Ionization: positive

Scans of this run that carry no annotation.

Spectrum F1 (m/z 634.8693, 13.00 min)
512.9717 11
498.9041 19
498.8844 14
430.9465 14
430.9146 41
362.9272 56
294.9393 16
267.0989 10
226.9509 100
226.0737 10
225.0546 22
216.9218 9
200.9533 10
198.9556 9

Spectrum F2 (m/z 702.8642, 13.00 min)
566.8845 18
446.9023 6
430.9118 83
385.9686 7
362.9261 39
361.0267 8
288.9199 7
227.9616 9
226.9859 8
226.9512 100
226.0564 10
225.0542 14
200.9573 12
198.9507 9

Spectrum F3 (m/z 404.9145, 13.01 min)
379.0307 11
341.2903 10
339.0391 9
339.0260 16
284.2608 8
269.0819 9
267.0964 8
253.1214 8
226.9527 26
225.0530 10
217.0179 11
216.9135 15
206.9202 7
200.9527 100

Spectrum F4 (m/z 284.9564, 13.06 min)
256.1283 69
249.1453 67
244.2620 62
238.9299 74
226.9730 72
224.1062 62
216.9502 69
216.9216 100
211.1052 69
210.0811 64
209.1613 69
209.0838 67
207.2088 69
199.0386 69

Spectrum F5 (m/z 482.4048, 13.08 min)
456.9800 13
367.0612 13
366.9313 18
361.0276 11
346.9574 11
294.9438 11
288.9195 13
284.1775 21
283.1779 100
278.9059 16
262.9212 16
232.9088 12
226.9531 33
225.0543 22

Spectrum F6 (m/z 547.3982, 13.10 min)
522.0635 7
471.8037 14
435.0501 10
324.1561 10
323.1427 19
318.7888 7
306.1415 11
305.1708 7
305.1372 100
288.9187 8
226.9514 39
225.0506 13
200.9560 8
198.9605 8

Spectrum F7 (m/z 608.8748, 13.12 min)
472.9039 35
430.9106 18
404.9126 35
362.9078 13
336.9521 19
336.9285 58
288.9229 12
270.9780 13
226.9739 17
226.9513 100
225.0505 26
200.9646 17
200.9524 44
198.9536 13

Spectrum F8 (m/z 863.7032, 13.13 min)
634.8960 6
599.5138 13
561.4885 9
430.9133 13
362.9343 6
294.9733 6
288.9269 7
256.9618 10
227.9555 6
226.9520 100
225.0511 10
216.9218 11
200.9520 8
198.9537 8

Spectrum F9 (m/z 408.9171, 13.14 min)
339.0353 45
312.0310 24
311.0327 25
288.9281 24
227.0676 24
226.9509 49
225.0614 34
222.8910 23
209.0285 24
205.9612 41
204.9573 85
200.9545 24
195.1382 100
195.1241 73

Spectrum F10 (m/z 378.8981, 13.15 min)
341.2026 25
338.9837 29
337.9687 41
333.0545 25
267.1034 28
250.0843 58
232.0775 25
226.9496 100
226.8923 48
225.0480 36
207.9874 45
200.9454 32
200.8873 30
195.1238 69

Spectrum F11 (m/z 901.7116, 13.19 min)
770.8623 9
702.8661 7
621.4823 15
600.4968 9
599.4890 8
430.9130 15
362.9256 10
361.0317 9
346.9555 7
294.9355 7
267.1042 9
242.9230 28
226.9501 100
200.9533 11

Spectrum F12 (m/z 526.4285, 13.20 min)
526.4338 20
523.5921 14
328.1973 12
327.2150 25
327.2019 69
288.9193 13
275.8896 26
265.0436 19
256.9636 13
226.9525 100
225.9022 14
225.0522 29
200.9546 19
198.9544 20

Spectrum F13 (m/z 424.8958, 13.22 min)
288.9531 4
288.9254 11
263.1281 5
247.1178 3
246.1521 3
246.1219 14
245.1600 4
245.1192 100
240.1529 4
239.1483 15
226.9499 8
220.9341 13
203.0883 6
203.0715 15

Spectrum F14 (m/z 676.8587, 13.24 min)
663.4500 27
540.8959 26
472.8932 29
404.9095 36
362.9211 22
361.0284 23
296.9762 15
284.9587 15
284.9452 15
226.9722 15
226.9526 100
225.0503 49
200.9530 65
198.9601 17

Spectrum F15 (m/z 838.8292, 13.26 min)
770.8605 6
702.8522 5
566.8877 11
566.8828 11
447.9079 5
430.9154 9
362.9277 13
294.9387 5
288.9315 4
242.9244 11
226.9794 12
226.9513 100
225.0539 6
216.9399 4

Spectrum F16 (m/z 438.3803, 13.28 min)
423.7654 10
421.3692 13
388.9885 10
377.8979 8
371.1765 9
300.8953 22
254.8926 19
242.9312 9
240.1738 9
240.1558 12
239.1498 100
232.9070 43
226.9512 45
216.9164 13

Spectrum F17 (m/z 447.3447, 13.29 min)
382.0941 33
312.8482 32
310.0190 56
309.9685 31
267.1013 31
254.9855 35
246.9562 31
243.9344 29
242.9297 53
241.0238 31
239.1453 29
226.9557 100
226.0544 54
198.9630 31

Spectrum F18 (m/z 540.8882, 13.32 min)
404.9144 23
361.0271 22
336.9264 100
327.2059 28
294.9267 10
288.9185 12
270.9803 20
267.1000 12
242.9347 11
226.9526 42
225.0562 16
216.9205 12
200.9652 22
200.9515 79

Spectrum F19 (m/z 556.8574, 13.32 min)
467.8965 17
371.2256 45
361.0319 19
352.9047 38
300.8965 23
294.9395 41
288.9284 29
285.2770 26
242.9272 18
226.9519 100
225.0526 63
216.9330 23
216.9207 33
200.9573 22

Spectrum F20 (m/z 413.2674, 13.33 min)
413.2690 100
396.3629 29
387.9900 30
366.9852 23
345.0771 37
267.9176 24
255.9985 23
226.9478 94
225.0506 55
220.9357 30
218.8664 34
216.9218 31
210.9699 32
195.1203 30

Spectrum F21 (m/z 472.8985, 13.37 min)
454.0616 6
375.9453 6
336.9253 32
334.9149 6
319.0329 6
294.9208 16
293.0330 6
270.9781 8
226.9514 19
225.0445 6
224.9274 6
216.9141 10
214.8875 7
200.9518 100

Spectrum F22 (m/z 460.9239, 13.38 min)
444.9821 18
422.0654 13
409.3161 15
263.9757 14
256.9679 14
245.1152 14
240.9787 15
226.9517 45
225.0533 38
203.8860 13
200.9471 45
198.9581 100
197.0631 13
195.1234 20

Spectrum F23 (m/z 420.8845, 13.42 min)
327.0253 13
323.9649 19
288.9255 15
287.0071 20
284.9595 12
264.8470 12
239.1581 13
226.9598 37
226.9502 43
225.0538 28
223.1333 16
218.9196 17
216.9713 29
216.9247 100

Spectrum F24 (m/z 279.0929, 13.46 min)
279.0946 100
250.1781 2
248.1580 3
242.0730 2
236.1177 2
220.9390 3
219.0513 10
217.1509 2
205.0176 3
203.0039 3
202.0475 2
201.0685 7
201.0498 18
197.1233 2

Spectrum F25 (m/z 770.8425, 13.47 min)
702.8718 5
634.8666 8
566.8824 13
525.8765 4
498.9005 15
498.8958 15
430.9049 15
362.9260 15
294.9519 5
288.9227 6
227.0435 5
226.9514 100
225.0519 24
200.9481 4

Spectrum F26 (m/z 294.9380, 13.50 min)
277.2585 16
254.8633 21
241.2116 16
236.0965 18
233.1421 23
227.0699 20
226.9512 100
225.9318 19
225.0516 94
220.9367 17
219.0567 21
205.1930 19
203.0994 20
197.9882 16

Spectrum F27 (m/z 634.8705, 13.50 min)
498.8958 11
431.9157 10
430.9404 8
430.9148 50
430.9107 33
362.9541 8
362.9220 38
361.0274 7
294.9412 9
293.0422 8
226.9803 8
226.9524 100
225.0572 18
200.9494 10

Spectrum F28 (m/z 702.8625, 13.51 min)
634.8894 5
566.9223 5
566.8995 8
498.9036 26
430.9566 6
430.9334 10
430.9114 46
420.8870 6
362.9327 14
361.0291 15
226.9972 5
226.9774 7
226.9514 100
198.9642 5

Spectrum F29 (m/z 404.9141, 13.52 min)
336.9209 15
311.0691 15
295.9753 14
272.9422 15
267.0956 16
247.0356 15
246.1461 14
226.9531 32
225.0439 28
224.9343 15
208.8846 14
201.9528 16
200.9534 100
195.1179 25

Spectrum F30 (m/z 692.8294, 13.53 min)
556.8636 10
513.0096 9
470.3334 10
469.3314 15
420.8791 20
362.9228 17
361.0223 10
352.8881 9
267.1031 11
227.9552 13
226.9522 100
225.0556 29
216.9223 22
200.9546 12

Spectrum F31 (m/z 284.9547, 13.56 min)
257.1877 86
252.9947 69
252.1748 80
251.2034 66
249.1405 69
245.1217 66
245.1073 69
240.2877 86
216.9164 83
215.1815 69
208.1220 89
208.0293 100
207.1096 63
201.0695 69

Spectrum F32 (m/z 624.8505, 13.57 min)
430.9204 13
424.9103 18
420.8893 61
362.9166 25
352.8985 19
294.9402 14
288.9188 20
232.9052 22
226.9704 22
226.9525 100
225.0583 19
225.0483 22
220.9332 15
216.9218 21

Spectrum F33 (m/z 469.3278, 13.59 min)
469.3236 39
283.1759 23
262.9322 7
247.1209 11
246.1375 8
246.1162 7
245.1369 14
245.1192 100
226.9517 17
225.0529 12
220.9367 7
216.9243 13
200.9520 11
197.0389 7

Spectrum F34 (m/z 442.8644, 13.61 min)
416.8828 23
385.1788 28
321.0813 24
318.9973 26
306.8976 66
304.8956 25
263.1136 31
242.9286 29
241.0476 24
240.9003 35
238.9157 24
226.9512 100
219.1655 26
216.9186 23

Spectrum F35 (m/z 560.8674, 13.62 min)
424.9013 31
395.0053 13
366.8855 16
362.9251 14
361.0297 20
356.9117 27
336.8010 14
288.9232 72
226.9868 14
226.9520 100
225.0520 53
220.9351 26
218.9220 16
200.9505 23

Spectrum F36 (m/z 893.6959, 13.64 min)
893.7072 100
890.7355 5
673.0482 5
518.9930 5
514.8832 7
510.9671 4
430.9167 8
368.8750 9
368.8698 6
352.8966 8
242.9272 6
226.9756 6
226.9509 76
216.9220 5

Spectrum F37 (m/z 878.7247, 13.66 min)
878.7297 100
622.4794 6
621.4914 11
600.4969 7
599.5043 9
598.4771 5
597.4847 21
577.5107 6
576.5049 8
575.5037 19
430.9130 4
336.9242 3
263.2346 3
226.9504 24

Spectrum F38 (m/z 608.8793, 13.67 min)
540.8970 13
472.9037 45
404.9159 76
403.0622 11
362.9156 25
336.9311 95
286.8884 14
267.0972 20
226.9780 12
226.9511 80
225.0565 18
204.9549 12
200.9696 16
200.9511 100

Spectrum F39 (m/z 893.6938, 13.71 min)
893.7007 100
889.1479 1
676.8540 1
586.9595 1
566.8931 1
430.9097 3
362.9229 4
361.0233 1
306.8903 1
294.9401 1
288.9215 1
242.9278 3
226.9514 10
216.9202 1

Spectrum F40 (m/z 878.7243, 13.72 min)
878.7327 100
875.7726 2
622.4880 5
621.4855 11
601.5090 3
600.5011 4
599.4996 8
598.4850 5
597.4822 15
577.5065 3
576.5099 7
575.5402 2
575.5001 17
226.9525 5

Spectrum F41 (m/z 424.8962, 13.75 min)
407.3332 2
288.9238 12
263.1308 5
247.1176 3
246.1202 12
245.1467 7
245.1182 100
239.1489 8
238.9466 2
226.9522 9
225.0629 2
220.9352 10
218.9178 3
203.0722 7

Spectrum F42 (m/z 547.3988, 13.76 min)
489.8092 6
471.7944 8
435.0565 6
365.1459 8
323.1488 20
323.1308 5
306.1446 12
305.1897 5
305.1377 100
288.9171 7
226.9507 31
226.8969 5
225.0523 9
211.0238 6

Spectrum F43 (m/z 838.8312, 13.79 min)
702.8755 11
702.8541 9
702.8274 5
566.8826 6
498.9091 5
430.9181 9
430.9086 11
362.9250 13
361.0273 5
226.9514 100
225.0546 5
216.9233 7
200.9528 5
198.9572 4

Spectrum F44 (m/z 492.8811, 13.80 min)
444.9742 12
424.8943 10
423.0015 10
358.8995 16
357.1448 14
356.9187 12
312.8075 15
288.9229 100
259.1998 9
226.9925 13
226.9555 33
225.0509 36
220.9337 17
218.9191 21

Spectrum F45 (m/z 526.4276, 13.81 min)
526.4261 30
439.8576 12
362.9227 14
328.2048 25
327.2205 23
327.2026 100
275.8905 23
255.2309 14
236.8931 16
226.9519 41
225.0532 16
204.9431 15
200.9519 33
198.9522 29

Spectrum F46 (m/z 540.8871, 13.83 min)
405.9316 8
404.9186 16
360.3150 7
337.9238 9
336.9474 7
336.9273 100
327.1983 26
311.0349 9
270.9802 7
267.1001 14
226.9472 15
225.0506 24
216.9237 8
200.9511 28

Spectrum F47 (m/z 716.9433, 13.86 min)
604.8569 9
447.9077 14
362.9449 9
336.9213 13
294.9359 9
267.9312 11
256.9629 9
242.9363 13
226.9708 21
226.9512 100
225.0516 23
200.9609 10
200.9491 11
198.9519 9

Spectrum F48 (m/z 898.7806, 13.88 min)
898.7819 96
896.7202 12
895.7056 11
603.5309 17
602.5284 48
601.5183 100
600.5078 37
599.5067 84
430.9155 13
265.2550 15
263.2348 22
242.9256 11
226.9747 11
226.9515 70

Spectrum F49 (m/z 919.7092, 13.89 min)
919.7094 100
861.8957 6
430.9097 15
408.9352 7
362.9225 15
322.9521 6
288.9295 7
253.9483 6
227.9478 9
226.9775 9
226.9511 92
216.9141 7
200.9673 6
198.9597 6

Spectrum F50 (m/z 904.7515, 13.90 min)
904.7486 100
770.8519 6
624.5035 7
623.4995 15
621.4921 7
603.5290 5
602.5084 6
601.5144 12
600.5111 5
599.5029 10
430.9136 8
362.9230 6
226.9762 5
226.9520 47

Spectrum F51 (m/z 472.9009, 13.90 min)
339.1556 8
336.9220 8
327.0167 8
294.9242 15
288.9255 7
269.9648 7
226.9604 17
226.9497 34
226.8980 6
226.0537 7
225.0605 8
216.9202 12
200.9789 6
200.9520 100

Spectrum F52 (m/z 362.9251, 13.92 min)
319.1586 18
308.9387 10
305.2325 8
301.6938 8
270.2050 8
245.0402 9
236.8733 11
227.0429 8
226.9863 12
226.9699 31
226.9526 100
225.0508 68
217.0212 26
216.8758 8

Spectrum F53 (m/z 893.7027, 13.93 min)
893.7091 29
601.5455 10
601.5173 23
599.5026 8
430.9170 7
363.9383 9
362.9250 20
288.9227 18
263.2364 16
242.9257 12
227.9574 10
226.9746 8
226.9516 100
216.9258 17

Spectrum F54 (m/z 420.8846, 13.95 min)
419.2543 27
352.9463 12
347.7600 12
294.8833 11
288.9291 23
284.9839 11
232.9014 11
226.9603 33
226.9426 31
225.0537 29
218.9214 17
218.9101 25
216.9244 100
210.9784 12

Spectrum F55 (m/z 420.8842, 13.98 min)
363.1216 13
362.9232 13
359.0260 13
355.8450 19
353.2646 21
322.9615 16
288.9257 18
286.8476 13
282.0044 14
259.1604 13
226.9518 80
225.0582 14
218.9221 22
216.9248 100

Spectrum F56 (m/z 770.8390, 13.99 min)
634.8707 11
566.8903 13
499.8971 8
498.9025 18
430.9206 23
362.9201 8
294.9412 5
288.9215 8
227.9572 6
226.9668 17
226.9525 100
225.0561 12
216.9247 5
198.9576 6

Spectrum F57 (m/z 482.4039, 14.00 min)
387.9834 22
367.0709 15
345.0835 14
345.0676 13
339.0316 11
293.0382 12
284.1832 18
283.1734 100
261.1084 11
226.9526 97
225.0538 42
218.9191 18
216.9223 13
216.0177 11

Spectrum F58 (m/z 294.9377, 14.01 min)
245.1169 8
227.9588 8
227.9080 10
227.0528 17
226.9799 11
226.9684 20
226.9528 100
226.0514 8
225.0720 8
225.0548 53
213.8139 10
208.8868 8
206.9818 9
203.0737 20

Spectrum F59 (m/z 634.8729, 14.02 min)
457.8903 6
430.9174 53
384.9747 6
366.9735 7
362.9502 14
362.9274 64
361.0273 12
294.9330 21
293.0396 6
226.9835 6
226.9672 26
226.9520 100
225.0518 41
216.9164 7

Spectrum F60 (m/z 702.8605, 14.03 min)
566.8969 7
498.9056 13
496.9919 6
431.9076 7
430.9137 40
362.9281 30
294.9362 6
242.9262 6
234.9066 5
226.9832 11
226.9512 100
225.0553 22
216.9171 6
198.9553 6

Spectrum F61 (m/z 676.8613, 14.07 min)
663.4628 23
663.4464 28
472.9070 43
404.9273 19
404.9051 29
362.9309 21
361.0215 19
336.9308 42
242.9217 22
226.9530 100
225.0484 19
216.9234 18
200.9688 20
200.9544 74

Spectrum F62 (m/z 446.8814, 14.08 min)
431.7915 31
382.1862 32
358.1882 29
343.0487 31
326.8813 29
323.8853 30
280.8924 31
277.9752 32
242.9280 100
236.9326 32
231.1386 31
226.9532 97
197.0803 30
197.0244 29

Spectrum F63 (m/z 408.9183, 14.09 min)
379.0325 15
368.0005 15
356.8076 15
326.0101 16
311.0401 20
310.0278 15
272.9450 53
257.8903 15
226.9534 26
225.0491 22
218.9231 24
204.9559 23
195.1426 20
195.1240 100

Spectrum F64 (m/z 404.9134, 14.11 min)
365.3009 22
352.2765 22
351.9117 22
335.1026 24
311.0398 26
306.0032 22
270.9857 24
267.1042 34
262.9173 34
226.9487 27
225.0514 35
200.9702 72
200.9471 100
195.1393 43

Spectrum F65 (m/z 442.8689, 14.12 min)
441.3052 28
441.1881 29
374.9428 29
344.9895 43
316.9660 35
315.1783 40
308.9048 23
306.8896 100
304.8968 32
265.1161 23
238.9050 29
236.9714 22
226.9499 83
208.9045 22

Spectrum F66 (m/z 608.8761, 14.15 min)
540.8931 9
472.8995 42
404.9447 17
404.9124 23
403.0732 17
362.9386 10
362.9220 18
336.9242 100
226.9630 25
226.9509 61
225.0551 33
200.9527 60
200.9371 10
198.9610 12

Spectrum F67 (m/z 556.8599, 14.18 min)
422.8776 24
420.8849 41
362.9271 34
361.0276 48
352.8959 80
288.9269 41
284.9939 21
247.0346 29
226.9534 100
225.0704 31
225.0521 68
220.9343 22
218.9217 28
216.9213 70

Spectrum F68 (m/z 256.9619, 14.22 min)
255.1737 73
252.0387 45
241.2092 73
240.1500 85
239.1855 85
221.0801 100
220.9936 45
209.9812 45
201.1650 100
198.9760 42
197.9882 67
196.9943 79
195.1381 73
195.0376 88

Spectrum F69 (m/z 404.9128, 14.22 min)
403.2529 24
390.8749 28
379.0273 59
365.1137 26
347.9856 22
345.0562 23
313.1379 24
291.9582 27
267.9651 31
267.1088 22
239.9342 23
225.0512 36
202.9690 29
200.9478 100

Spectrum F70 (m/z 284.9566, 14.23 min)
283.2139 44
263.1283 38
253.1481 38
247.1631 48
245.1131 100
241.0880 48
235.1777 38
227.0837 38
226.9476 44
225.1099 70
225.0812 51
224.1016 38
216.9254 49
194.9692 48

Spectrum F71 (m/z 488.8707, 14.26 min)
440.0888 9
402.0242 10
358.8781 9
352.8998 31
313.9674 10
293.0462 12
286.8228 11
284.9581 10
226.9503 100
225.0510 46
216.9236 60
208.9067 10
200.9481 21
198.9547 14

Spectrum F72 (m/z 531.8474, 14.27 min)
489.8082 31
472.7861 14
398.8812 15
362.9309 24
361.0313 19
336.8007 15
328.8965 13
327.0183 14
325.7945 14
262.9192 15
226.9646 17
226.9504 100
225.0603 37
200.9497 16

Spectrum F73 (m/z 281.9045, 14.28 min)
280.1143 24
280.0946 100
280.0797 32
279.1351 18
251.1840 18
250.1900 31
250.1754 71
239.9698 24
225.0491 16
220.0615 16
204.1112 16
199.0429 26
198.9916 26
197.9344 19

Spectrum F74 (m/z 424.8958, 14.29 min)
327.0193 2
288.9224 16
263.1288 5
247.1146 4
246.1230 14
245.1617 3
245.1190 100
239.1485 5
226.9684 2
226.9514 7
225.0589 4
220.9371 6
218.9196 4
203.0735 16

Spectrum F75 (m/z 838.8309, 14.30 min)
770.8483 6
703.8708 6
702.8668 9
634.8794 7
566.8924 13
486.9059 5
430.9108 15
362.9274 17
336.9275 5
294.9385 6
226.9730 14
226.9518 100
225.0539 5
198.9593 6

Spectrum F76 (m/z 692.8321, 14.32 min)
556.8654 20
488.8756 24
430.9145 52
420.8880 38
420.8712 17
362.9313 25
361.0196 20
288.9237 22
281.9003 19
265.0461 40
226.9553 100
226.9520 100
225.0530 40
216.9235 51

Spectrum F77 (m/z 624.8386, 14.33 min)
554.8890 16
430.9113 12
424.8904 14
422.8922 12
420.8777 37
362.9327 24
352.9012 33
336.9293 12
247.0369 18
226.9511 100
226.0520 16
225.0558 12
218.9185 12
216.9203 11

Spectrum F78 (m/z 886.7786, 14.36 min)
600.5159 22
600.5021 26
599.5100 47
591.5264 11
590.5258 32
589.5753 11
589.5190 85
430.9081 16
362.9259 20
337.2780 11
263.2403 30
253.2528 8
226.9500 100
200.9505 9

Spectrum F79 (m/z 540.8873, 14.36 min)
447.9026 8
412.9756 8
405.0399 8
404.9064 8
404.8930 14
336.9670 9
336.9287 100
327.2051 10
311.0336 12
288.9290 8
267.1001 14
226.9517 65
225.0530 23
200.9510 62

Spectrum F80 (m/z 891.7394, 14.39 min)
891.7448 100
888.7982 7
621.4865 10
612.5096 6
611.4955 6
590.5385 4
590.5169 8
589.5228 11
566.8829 5
430.9158 8
227.9533 4
226.9757 5
226.9508 58
225.0530 6

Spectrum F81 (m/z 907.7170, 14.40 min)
907.7209 81
905.7559 7
770.8524 6
430.9130 15
414.9381 5
363.9279 8
362.9297 20
325.0274 7
299.0752 6
294.9368 8
242.9264 9
227.9517 7
226.9531 100
216.9222 8

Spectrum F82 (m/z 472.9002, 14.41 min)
427.1471 4
379.0239 7
361.0251 6
339.0434 6
336.9286 21
335.0266 12
272.9473 7
270.9800 15
243.9457 7
226.9536 31
225.0720 4
200.9827 12
200.9676 13
200.9513 100

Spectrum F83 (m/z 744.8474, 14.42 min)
608.8737 15
569.3832 16
404.9185 12
362.9243 14
361.0329 22
288.9237 15
267.1014 14
253.9465 14
242.9241 20
226.9665 16
226.9520 100
225.0520 15
200.9775 12
200.9497 49

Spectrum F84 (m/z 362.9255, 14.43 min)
347.1437 6
307.2738 6
265.9742 6
255.8613 6
238.9015 5
227.9727 6
226.9512 100
226.0527 19
225.0523 54
219.0204 6
218.8642 8
217.0178 8
209.8881 6
194.9741 7

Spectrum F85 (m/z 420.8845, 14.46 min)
355.0067 26
327.0210 23
254.9879 15
236.9446 19
236.0589 16
226.9510 100
225.0572 28
225.0527 52
225.0482 30
218.9276 19
216.9388 32
216.9235 92
200.9632 15
198.9500 27

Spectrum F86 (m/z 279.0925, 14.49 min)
279.0947 100
249.1743 2
231.1153 2
223.9206 2
220.0820 2
219.0564 8
215.1254 2
211.0584 2
202.0432 2
201.0760 2
201.0481 19
200.1394 2
197.0049 2
195.0076 2

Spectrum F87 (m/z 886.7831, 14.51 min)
886.7957 37
886.7884 43
600.5088 10
599.5014 37
590.5281 26
589.5198 68
572.8370 12
430.9213 11
430.9011 14
362.9240 14
361.0361 11
288.9228 12
226.9509 100
198.9527 12

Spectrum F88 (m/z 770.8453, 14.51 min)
634.8755 10
566.8946 6
566.8671 8
498.9391 7
498.8985 20
430.9147 20
362.9276 19
227.9534 6
226.9947 7
226.9750 14
226.9492 100
225.0542 17
216.9234 5
200.9508 6

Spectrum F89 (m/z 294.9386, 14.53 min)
293.1037 11
265.2058 14
263.1631 13
236.1035 13
235.8707 11
226.9891 13
226.9513 80
226.0468 24
225.0803 17
225.0540 100
223.1333 14
219.1768 11
203.0701 26
195.1723 11

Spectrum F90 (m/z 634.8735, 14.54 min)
498.8958 10
430.9106 57
362.9670 10
362.9459 13
362.9286 52
361.0292 15
294.9365 21
227.9529 7
226.9845 7
226.9523 100
225.0536 32
216.9214 7
200.9561 7
198.9577 7

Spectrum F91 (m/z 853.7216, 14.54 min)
853.7306 77
577.5103 10
576.4904 8
552.5208 11
551.5027 10
444.9723 8
430.9154 12
420.8888 7
378.9146 10
362.9253 13
361.0288 10
226.9514 100
225.0536 13
216.9241 7
